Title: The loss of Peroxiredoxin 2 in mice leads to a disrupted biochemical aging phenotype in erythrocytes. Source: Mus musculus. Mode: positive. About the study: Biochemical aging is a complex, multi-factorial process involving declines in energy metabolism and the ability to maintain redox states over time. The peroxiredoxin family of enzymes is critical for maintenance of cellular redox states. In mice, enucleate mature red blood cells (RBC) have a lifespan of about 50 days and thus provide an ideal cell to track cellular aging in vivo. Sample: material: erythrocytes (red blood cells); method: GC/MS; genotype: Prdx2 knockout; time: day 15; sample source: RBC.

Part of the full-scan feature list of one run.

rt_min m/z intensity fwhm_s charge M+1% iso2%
4.47 206.6 1.4e5 4 - - -
4.47 145.5 1.1e5 2 - - -
4.47 107.1 1.1e5 2 - - -
4.47 130.6 1.1e5 1 - - -
4.47 187.1 8.5e4 2 - - -
4.47 81.1 8.1e4 2 - - -
4.47 218.0 6.9e4 2 - - -
4.47 88.1 6.8e4 2 - - -
4.47 119.2 6.5e4 1 - - -
4.47 143.1 6.2e4 2 - - -
4.47 133.1 1.6e5 2 - - -
4.47 151.1 1.6e5 1 - - -
4.47 144.1 1.5e5 1 - - -
4.47 189.2 1.4e5 2 - - -
4.47 190.1 1.3e5 2 - - -
4.47 87.1 1.3e5 2 - - -
4.47 177.2 1.3e5 2 - - -
4.47 55.1 1.2e5 1 - - -
4.47 287.2 1.1e5 1 - - -
4.47 84.1 1.1e5 1 - - -
4.47 66.0 1.0e5 2 - - -
4.47 180.0 9.4e4 1 - - -
4.47 115.0 8.9e4 2 - - -
4.47 117.2 8.7e4 2 - - -
4.47 68.3 8.7e4 3 - - -
4.47 176.2 8.2e4 1 - - -
4.47 85.1 6.7e4 1 - - -
4.47 286.2 6.3e4 1 - - -
4.48 69.0 2.5e5 2 - - -
4.48 131.1 2.1e5 1 1 17 -
4.48 318.1 2.1e5 1 1 22 24
4.48 70.1 1.9e5 1 - - -
4.48 57.2 1.4e5 1 - - -
4.48 86.1 1.2e5 1 - - -
4.48 101.2 1.1e5 1 - - -
4.48 60.1 7.7e4 1 - - -
4.48 197.0 7.1e4 1 - - -
4.48 52.1 7.0e4 2 - - -
4.48 114.0 6.4e4 2 - - -
4.48 116.2 6.1e4 3 - - -
4.48 63.1 5.9e4 2 - - -
4.48 209.1 1.1e5 3 - - -
4.48 226.1 9.2e4 1 - - -
4.48 227.1 9.1e4 1 - - -
4.48 115.9 6.5e4 3 - - -
4.50 208.1 1.3e5 6 - - -
4.53 69.2 1.3e5 2 - - -
4.53 52.1 6.2e4 1 - - -
4.54 96.0 9.7e4 3 - - -
4.54 266.6 6.6e4 2 - - -
4.55 206.6 1.4e5 2 - - -
4.55 170.0 6.1e4 5 - - -
4.56 145.6 6.0e4 2 - - -
4.56 56.1 9.4e4 1 - - -
4.59 170.0 8.8e4 3 - - -
4.59 116.0 9.2e4 1 - - -
4.59 100.1 7.5e4 1 - - -
4.60 55.1 7.4e4 2 - - -
4.61 280.9 9.7e4 2 - - -
4.61 145.6 1.6e5 2 - - -
4.61 51.1 8.2e4 1 - - -
4.61 52.0 8.0e4 2 - - -
4.62 74.1 2.2e5 2 - - -
4.62 59.1 1.8e5 2 - - -
4.62 131.2 1.6e5 2 - - -
4.62 218.1 1.6e5 1 - - -
4.62 189.2 1.5e5 2 - - -
4.62 133.1 1.0e5 2 - - -
4.62 132.3 7.0e4 2 - - -
4.62 54.1 6.2e4 1 - - -
4.62 145.0 1.1e5 2 - - -
4.62 58.1 9.2e4 1 - - -
4.62 103.0 8.7e4 1 - - -
4.62 117.1 7.0e4 3 - - -
4.62 71.0 6.8e4 2 - - -
4.62 57.2 6.5e4 1 - - -
4.63 209.1 9.1e4 3 - - -
4.63 205.8 6.5e4 2 - - -
4.65 163.3 1.1e5 2 - - -
4.65 133.1 1.5e5 1 1 15 -
4.65 278.3 7.9e4 1 - - -
4.65 102.0 6.1e4 2 - - -
4.65 190.1 1.1e5 2 - - -
4.65 282.1 6.3e4 2 - - -
4.67 206.4 1.1e5 2 - - -
4.67 69.2 9.7e4 2 - - -
4.67 190.9 7.1e4 2 - - -
4.68 207.9 1.2e5 2 - - -
4.68 119.0 6.7e4 5 - - -
4.68 96.2 9.2e4 3 - - -
4.68 148.9 6.7e4 2 - - -
4.70 146.0 9.7e4 1 - - -
4.70 100.4 7.5e4 1 - - -
4.70 141.9 2.0e5 1 - - -
4.70 141.0 6.6e4 1 - - -
4.71 116.1 1.5e5 1 - - -
4.71 103.1 1.1e5 1 - - -
4.71 61.1 8.0e4 1 - - -
4.71 53.3 6.6e4 1 - - -
4.71 190.7 7.5e4 3 - - -
4.73 68.4 1.3e5 1 - - -
4.73 195.1 1.3e5 2 - - -
4.74 118.9 2.5e5 2 - - -
4.74 50.3 2.3e5 2 - - -
4.74 51.1 2.1e5 1 - - -
4.74 194.2 1.7e5 1 - - -
4.74 144.1 1.6e5 1 - - -
4.74 191.4 1.5e5 2 - - -
4.74 98.5 8.7e4 2 - - -
4.74 268.2 8.3e4 1 - - -
4.74 180.1 7.8e4 1 - - -
4.74 102.1 7.7e4 3 - - -
4.74 187.3 7.2e4 4 - - -
4.74 168.2 6.1e4 2 - - -
4.74 269.3 2.4e5 1 - - -
4.74 53.1 2.3e5 1 - - -
4.74 62.2 2.2e5 1 - - -
4.74 135.2 2.2e5 1 - - -
4.74 90.0 2.0e5 1 - - -
4.74 241.1 1.9e5 1 - - -
4.74 82.2 1.9e5 1 - - -
4.74 60.1 1.9e5 2 - - -
4.74 118.1 1.7e5 2 - - -
4.74 145.1 1.6e5 2 - - -
4.74 106.1 1.6e5 1 - - -
4.74 96.1 1.6e5 2 - - -
4.74 111.1 1.4e5 1 - - -
4.74 132.2 1.4e5 1 - - -
4.74 254.2 1.4e5 1 - - -
4.74 125.2 1.4e5 1 - - -
4.74 185.2 1.4e5 1 - - -
4.74 67.1 1.3e5 2 - - -
4.74 64.1 1.3e5 1 - - -
4.74 145.4 1.2e5 3 - - -
4.74 108.1 1.1e5 1 - - -
4.74 165.1 9.9e4 1 - - -
4.74 184.2 9.8e4 1 - - -
4.74 102.8 9.7e4 3 - - -
4.74 90.9 9.4e4 1 - - -
4.74 142.4 8.8e4 2 - - -
4.74 134.0 8.6e4 1 - - -
4.74 253.0 8.3e4 1 - - -
4.74 105.1 7.8e4 2 - - -
4.74 65.1 7.3e4 1 - - -
4.74 134.7 7.0e4 2 - - -
4.74 242.2 6.3e4 1 - - -
4.74 160.2 6.1e4 1 - - -
4.74 109.1 6.0e4 1 - - -
4.75 52.1 1.3e5 2 - - -
4.75 98.1 1.3e5 2 - - -
4.75 95.8 1.3e5 2 - - -
4.75 89.1 1.2e5 2 - - -
4.75 110.2 9.6e4 1 - - -
4.76 133.1 1.7e5 3 - - -
4.76 94.1 1.2e5 1 - - -
4.76 218.1 8.6e4 1 - - -
4.76 189.0 7.5e4 2 - - -
4.76 66.0 1.5e5 3 - - -
4.76 103.2 1.2e5 2 - - -
4.76 131.9 6.6e4 1 - - -
4.77 146.2 1.6e5 2 - - -
4.77 162.8 8.3e4 2 - - -
4.78 96.1 1.9e5 1 - - -
4.78 68.1 1.8e5 1 - - -
4.79 266.8 6.7e4 2 - - -
4.81 151.3 6.2e4 1 - - -
4.82 206.5 1.5e5 1 - - -
4.83 205.8 7.2e4 4 - - -
4.83 146.3 9.4e4 2 - - -
4.84 265.0 7.7e4 1 - - -
4.84 117.0 6.2e4 1 - - -
4.85 86.2 2.3e5 1 - - -
4.85 267.1 1.1e5 4 - - -
4.86 84.1 1.0e5 2 - - -
4.86 89.1 1.8e5 2 - - -
4.86 61.1 1.7e5 1 - - -
4.86 76.1 1.7e5 3 - - -
4.86 91.0 1.7e5 1 - - -
4.86 57.1 1.5e5 2 - - -
4.86 120.0 1.2e5 2 - - -
4.86 79.2 1.1e5 1 - - -
4.86 107.0 1.1e5 1 - - -
4.86 53.1 1.1e5 1 - - -
4.86 60.1 7.7e4 2 - - -
4.86 95.6 6.5e4 2 - - -
4.87 206.1 7.3e4 3 - - -
4.88 191.1 9.6e4 9 - - -
4.88 66.4 9.0e4 2 - - -
4.88 190.6 6.4e4 1 - - -
4.89 189.3 8.0e4 2 - - -
4.89 78.1 6.6e4 4 - - -
4.89 203.2 2.5e5 1 1 18 -
4.89 100.9 1.4e5 1 - - -
4.89 116.0 1.1e5 1 - - -
4.89 100.1 8.1e4 1 - - -
4.89 102.9 6.8e4 1 - - -
4.89 98.1 6.2e4 2 - - -
4.90 141.9 9.8e4 2 - - -
4.90 87.1 8.6e4 2 - - -
4.90 205.3 7.7e4 4 - - -
